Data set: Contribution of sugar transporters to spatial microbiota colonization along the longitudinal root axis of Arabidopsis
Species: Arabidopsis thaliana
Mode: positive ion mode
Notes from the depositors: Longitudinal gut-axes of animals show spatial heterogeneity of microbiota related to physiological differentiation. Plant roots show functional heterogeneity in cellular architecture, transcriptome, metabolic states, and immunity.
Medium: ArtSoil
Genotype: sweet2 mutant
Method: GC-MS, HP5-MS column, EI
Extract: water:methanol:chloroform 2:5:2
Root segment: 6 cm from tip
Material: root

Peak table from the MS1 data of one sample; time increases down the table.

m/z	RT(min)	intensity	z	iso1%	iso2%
242.1	8.33	5.5e3	-	-	-
227.0	8.33	4.0e3	-	-	-
113.0	8.35	3.5e3	-	-	-
155.1	8.36	2.0e3	-	-	-
144.1	8.36	2.3e3	-	-	-
217.0	8.37	2.8e3	1	25	-
140.1	8.39	2.0e3	-	-	-
114.0	8.40	1.6e3	-	-	-
104.0	8.41	1.9e3	-	-	-
209.0	8.41	1.5e3	-	-	-
80.0	8.42	1.2e4	-	-	-
133.0	8.42	5.7e3	-	-	-
64.1	8.42	5.4e3	-	-	-
160.1	8.42	2.1e3	-	-	-
102.0	8.42	1.6e3	-	-	-
65.1	8.42	1.3e4	-	-	-
66.0	8.42	1.3e4	-	-	-
115.0	8.42	1.2e4	-	-	-
105.0	8.42	9.9e3	-	-	-
119.1	8.42	9.8e3	1	14	-
128.0	8.42	7.0e3	-	-	-
159.1	8.42	6.2e3	-	-	-
129.1	8.42	5.4e3	-	-	-
145.0	8.42	5.3e3	-	-	-
118.0	8.42	3.4e3	-	-	-
143.0	8.42	1.7e3	-	-	-
89.0	8.42	1.7e3	-	-	-
113.1	8.44	4.3e3	-	-	-
116.0	8.44	8.8e3	-	-	-
100.0	8.44	2.0e3	-	-	-
143.9	8.44	1.7e3	-	-	-
132.0	8.45	1.2e4	-	-	-
146.0	8.45	2.3e3	-	-	-
70.1	8.45	4.9e3	-	-	-
140.1	8.45	1.9e3	-	-	-
84.1	8.45	5.9e3	-	-	-
141.1	8.45	4.6e3	1	17	-
155.1	8.45	3.6e3	-	-	-
97.0	8.45	2.9e3	-	-	-
99.1	8.46	6.0e3	-	-	-
66.9	8.46	2.4e3	-	-	-
129.0	8.46	6.1e3	-	-	-
145.0	8.46	3.2e3	-	-	-
157.0	8.46	1.9e3	-	-	-
61.0	8.46	1.6e3	-	-	-
228.0	8.48	6.5e3	1	22	9
125.0	8.48	2.8e3	-	-	-
98.0	8.49	3.4e3	-	-	-
171.1	8.50	4.1e3	1	20	-
211.1	8.50	2.4e3	1	23	-
186.0	8.51	2.7e3	-	-	-
133.0	8.57	1.1e4	-	-	-
114.0	8.57	4.5e3	-	-	-
87.0	8.57	3.8e3	-	-	-
172.0	8.57	3.5e3	-	-	-
262.1	8.57	8.3e3	1	29	13
188.0	8.57	2.8e3	-	-	-
119.0	8.57	2.0e3	-	-	-
158.0	8.57	2.0e3	-	-	-
88.0	8.57	1.8e3	-	-	-
117.0	8.57	4.8e3	-	-	-
144.0	8.57	1.8e3	-	-	-
116.0	8.57	1.6e3	-	-	-
128.0	8.57	2.7e3	-	-	-
189.0	8.57	2.2e3	-	-	-
259.0	8.58	4.0e3	1	25	19
180.0	8.58	2.4e3	-	-	-
201.1	8.61	1.8e3	-	-	-
158.1	8.62	1.5e4	-	-	-
155.1	8.64	5.5e3	-	-	-
82.0	8.64	2.0e3	-	-	-
68.1	8.64	1.6e3	-	-	-
113.1	8.64	9.0e3	-	-	-
173.1	8.64	6.0e3	-	-	-
156.1	8.64	5.1e3	-	-	-
83.0	8.64	4.6e3	-	-	-
112.1	8.64	3.3e3	-	-	-
98.0	8.64	2.7e3	-	-	-
97.0	8.64	2.7e3	-	-	-
169.0	8.64	2.6e3	-	-	-
70.1	8.64	8.9e3	-	-	-
99.1	8.64	8.1e3	-	-	-
84.1	8.64	8.0e3	-	-	-
128.1	8.64	5.2e3	-	-	-
111.1	8.64	1.8e3	-	-	-
141.1	8.64	1.6e3	-	-	-
87.0	8.65	1.4e4	-	-	-
129.0	8.65	1.3e4	-	-	-
126.0	8.65	8.8e3	-	-	-
101.0	8.65	8.3e3	-	-	-
217.1	8.65	6.8e3	-	-	-
293.1	8.65	5.2e3	1	26	-
92.0	8.65	1.7e3	-	-	-
203.0	8.65	1.3e4	-	-	-
89.0	8.65	1.2e4	-	-	-
116.0	8.65	1.2e4	-	-	-
104.0	8.65	1.1e4	-	-	-
175.0	8.65	9.5e3	-	-	-
102.0	8.65	5.7e3	-	-	-
373.1	8.65	4.6e3	1	40	24
